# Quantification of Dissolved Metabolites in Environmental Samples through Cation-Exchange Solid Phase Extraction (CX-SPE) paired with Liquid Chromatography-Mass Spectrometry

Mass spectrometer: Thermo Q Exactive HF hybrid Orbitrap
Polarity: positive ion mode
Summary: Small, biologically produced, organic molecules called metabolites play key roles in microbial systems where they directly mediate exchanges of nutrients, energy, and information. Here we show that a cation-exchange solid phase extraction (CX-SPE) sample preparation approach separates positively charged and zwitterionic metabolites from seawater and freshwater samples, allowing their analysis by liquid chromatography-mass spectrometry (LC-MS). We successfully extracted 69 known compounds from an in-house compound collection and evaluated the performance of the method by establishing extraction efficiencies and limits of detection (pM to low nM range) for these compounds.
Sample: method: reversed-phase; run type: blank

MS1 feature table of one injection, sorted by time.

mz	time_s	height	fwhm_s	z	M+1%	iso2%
130.159	109	2.6e5	4	-	-	-
135.067	109	3.5e5	3	-	-	-
117.103	109	2.2e5	5	-	-	-
306.080	109	8.4e4	3	-	-	-
121.029	110	1.2e5	3	-	-	-
129.091	110	3.5e5	4	-	-	-
111.081	110	2.5e5	4	-	-	-
160.097	110	2.2e5	5	-	-	-
236.072	111	5.5e5	138	-	-	-
97.065	111	1.8e5	5	-	-	-
232.154	111	1.4e5	5	-	-	-
248.128	111	1.5e5	4	-	-	-
201.124	112	8.2e4	3	-	-	-
293.124	112	1.4e5	6	-	-	-
262.111	112	1.4e5	5	-	-	-
163.039	112	1.0e5	5	-	-	-
224.128	113	3.3e5	7	1	17	-
183.102	113	2.9e5	7	-	-	-
179.037	113	2.5e5	368	-	-	-
110.522	113	1.6e5	6	-	-	-
183.989	113	8.7e4	10	-	-	-
261.116	113	3.9e5	3	1	16	-
165.091	113	9.3e4	8	-	-	-
240.123	114	8.9e4	5	-	-	-
271.917	114	8.7e4	130	-	-	-
265.072	114	8.3e4	3	-	-	-
351.032	114	1.6e5	4	-	-	-
180.102	114	1.2e5	13	-	-	-
99.014	114	1.0e5	4	-	-	-
369.043	114	9.9e4	3	-	-	-
116.107	115	2.5e5	4	-	-	-
167.549	115	2.2e5	16	-	-	-
188.563	115	2.1e5	32	-	-	-
242.175	115	1.9e5	12	-	-	-
260.151	115	1.6e5	97	1	29	-
286.144	115	8.7e4	3	-	-	-
139.677	115	8.5e4	3	-	-	-
298.201	115	8.3e4	7	-	-	-
392.059	115	1.2e5	4	-	-	-
222.491	115	1.1e5	5	-	-	-
99.014	115	1.1e5	4	-	-	-
157.086	115	1.3e5	8	-	-	-
244.097	115	1.1e5	3	-	-	-
140.539	115	8.5e4	7	-	-	-
93.070	115	8.4e4	9	-	-	-
98.097	116	1.2e5	7	-	-	-
114.965	116	9.1e4	101	-	-	-
108.081	116	3.7e5	7	-	-	-
141.104	116	3.1e5	6	-	-	-
182.081	116	8.8e4	11	-	-	-
248.165	116	8.1e4	5	-	-	-
210.113	116	5.3e5	6	1	12	-
125.084	116	2.7e5	4	-	-	-
264.160	116	1.5e5	9	-	-	-
123.105	116	1.5e5	7	-	-	-
129.052	116	1.5e5	177	-	-	-
279.207	117	5.6e5	5	1	18	-
162.089	117	5.2e5	8	-	-	-
246.170	117	1.8e5	4	-	-	-
107.086	117	1.4e5	8	-	-	-
142.111	117	1.6e5	6	-	-	-
202.086	117	9.8e4	6	-	-	-
188.092	117	2.0e5	3	-	-	-
253.118	117	1.0e5	3	-	-	-
126.972	117	1.0e5	224	-	-	-
222.491	117	1.0e5	4	-	-	-
148.522	117	9.9e4	8	-	-	-
223.079	117	8.6e4	5	-	-	-
218.139	117	8.1e4	4	-	-	-
224.165	118	2.0e5	6	1	19	-
110.522	118	1.4e5	1	-	-	-
131.118	118	1.4e5	3	-	-	-
233.121	118	1.1e5	3	-	-	-
181.034	118	1.0e5	275	-	-	-
222.492	118	9.2e4	26	-	-	-
168.102	119	1.4e5	12	-	-	-
227.175	119	2.4e5	4	1	16	-
211.133	119	1.2e5	4	-	-	-
171.065	119	8.4e4	4	-	-	-
142.032	120	1.1e5	4	-	-	-
205.097	120	1.2e5	4	-	-	-
156.102	120	1.1e5	10	-	-	-
168.138	120	1.1e5	5	-	-	-
139.112	120	1.1e5	3	-	-	-
182.118	121	2.6e5	5	-	-	-
152.071	121	2.5e5	4	-	-	-
204.139	121	9.0e4	4	-	-	-
178.050	122	1.7e5	5	-	-	-
152.095	122	2.1e5	3	-	-	-
154.060	122	1.9e5	3	-	-	-
144.021	122	9.9e4	6	-	-	-
153.026	122	9.4e4	5	-	-	-
99.014	122	9.3e4	3	-	-	-
210.095	122	3.5e5	5	1	10	-
190.098	122	1.7e5	4	-	-	-
167.034	122	1.3e5	5	-	-	-
213.925	122	1.1e5	9	-	-	-
246.008	122	1.1e5	5	-	-	-
253.055	122	1.1e5	3	-	-	-
294.081	122	1.0e5	3	-	-	-
139.092	122	9.4e4	3	-	-	-
273.163	122	8.9e4	5	-	-	-
191.084	123	4.5e5	3	1	11	-
170.105	123	2.3e5	3	-	-	-
145.055	123	1.4e5	3	-	-	-
165.568	123	1.3e5	3	-	-	-
238.180	123	1.1e5	4	-	-	-
142.552	123	9.4e4	3	-	-	-
190.078	123	1.5e5	3	-	-	-
233.129	124	1.6e5	3	-	-	-
101.060	124	1.6e5	5	-	-	-
199.094	124	1.2e5	4	-	-	-
214.254	125	9.0e4	10	-	-	-
116.107	126	2.6e5	5	-	-	-
216.159	126	1.8e5	20	-	-	-
388.052	126	1.3e5	3	-	-	-
105.034	126	3.5e5	3	-	-	-
130.539	126	1.2e5	3	-	-	-
203.110	127	1.2e5	4	-	-	-
250.180	127	1.2e5	13	-	-	-
365.158	127	1.2e5	4	-	-	-
201.124	127	1.1e5	3	-	-	-
188.092	128	8.5e4	4	-	-	-
206.118	128	1.9e5	6	1	15	-
99.014	128	1.0e5	5	-	-	-
235.079	128	9.9e4	5	-	-	-
294.207	128	3.2e5	4	1	19	-
136.076	128	1.9e5	5	-	-	-
183.102	128	1.4e5	5	-	-	-
227.074	129	1.9e5	4	-	-	-
188.071	129	1.3e5	5	-	-	-
266.212	129	1.8e5	5	1	21	-
154.086	130	1.6e5	4	-	-	-
248.128	130	1.0e5	4	-	-	-
183.989	130	8.6e4	19	-	-	-
358.207	130	3.1e5	3	-	-	-
224.071	130	3.1e5	3	1	15	-
152.107	131	1.5e5	15	-	-	-
99.014	131	9.5e4	3	-	-	-
152.071	132	1.1e5	5	-	-	-
228.102	132	1.3e5	4	-	-	-
99.014	132	9.0e4	2	-	-	-
280.191	133	8.7e4	9	-	-	-
227.175	133	2.0e5	4	-	-	-
400.052	133	1.6e5	4	-	-	-
264.196	134	1.5e5	5	1	20	-
161.071	134	1.8e5	3	-	-	-
244.100	135	1.8e5	3	-	-	-
162.058	135	8.6e4	4	-	-	-
282.207	136	1.0e5	5	-	-	-
240.196	136	1.3e5	4	-	-	-
278.212	136	1.2e5	4	-	-	-
238.180	136	1.0e5	5	-	-	-
110.522	137	1.5e5	3	-	-	-
139.075	137	1.3e5	7	-	-	-
160.076	137	8.6e4	5	-	-	-
220.133	138	1.1e5	10	-	-	-
174.113	138	1.1e5	4	-	-	-
230.175	138	2.7e5	5	1	15	-
156.102	138	1.2e5	4	-	-	-
196.170	139	1.3e5	5	-	-	-
99.014	139	8.7e4	2	-	-	-
280.064	139	2.7e5	3	1	14	-
288.160	139	2.6e5	5	1	31	-
237.124	139	1.1e5	4	-	-	-
226.090	139	1.6e5	5	-	-	-
110.522	139	1.5e5	2	-	-	-
224.165	139	1.5e5	10	-	-	-
406.042	139	1.2e5	3	-	-	-
171.102	140	1.1e5	6	-	-	-
200.128	140	1.1e5	6	-	-	-
168.066	140	8.9e4	8	-	-	-
216.159	140	3.4e5	4	1	15	-
174.149	140	1.3e5	4	-	-	-
245.186	140	9.8e4	5	-	-	-
238.144	141	3.3e5	4	1	12	-
174.055	141	2.1e5	4	-	-	-
240.159	141	1.9e5	4	-	-	-
176.014	141	3.5e5	302	-	-	-
237.094	141	8.6e4	9	-	-	-
133.029	142	1.2e5	4	-	-	-
151.091	142	3.0e5	4	-	-	-
197.097	142	2.6e5	4	1	17	-
262.180	142	1.5e5	4	1	23	-
179.086	142	9.5e4	3	-	-	-
99.014	143	1.0e5	5	-	-	-
294.207	143	5.0e5	4	1	17	-
278.085	143	9.6e4	3	-	-	-
110.522	144	1.4e5	5	-	-	-
240.181	144	9.3e4	6	-	-	-
97.515	145	1.1e5	170	-	-	-
164.071	145	1.0e5	4	-	-	-
219.113	146	2.3e5	4	1	16	-
115.076	146	1.9e5	5	-	-	-
110.522	146	1.5e5	1	-	-	-
166.050	146	1.1e5	8	-	-	-
147.084	146	9.4e4	9	-	-	-
144.048	147	4.6e5	6	-	-	-
188.563	147	2.0e5	61	-	-	-
219.141	148	1.3e5	4	-	-	-
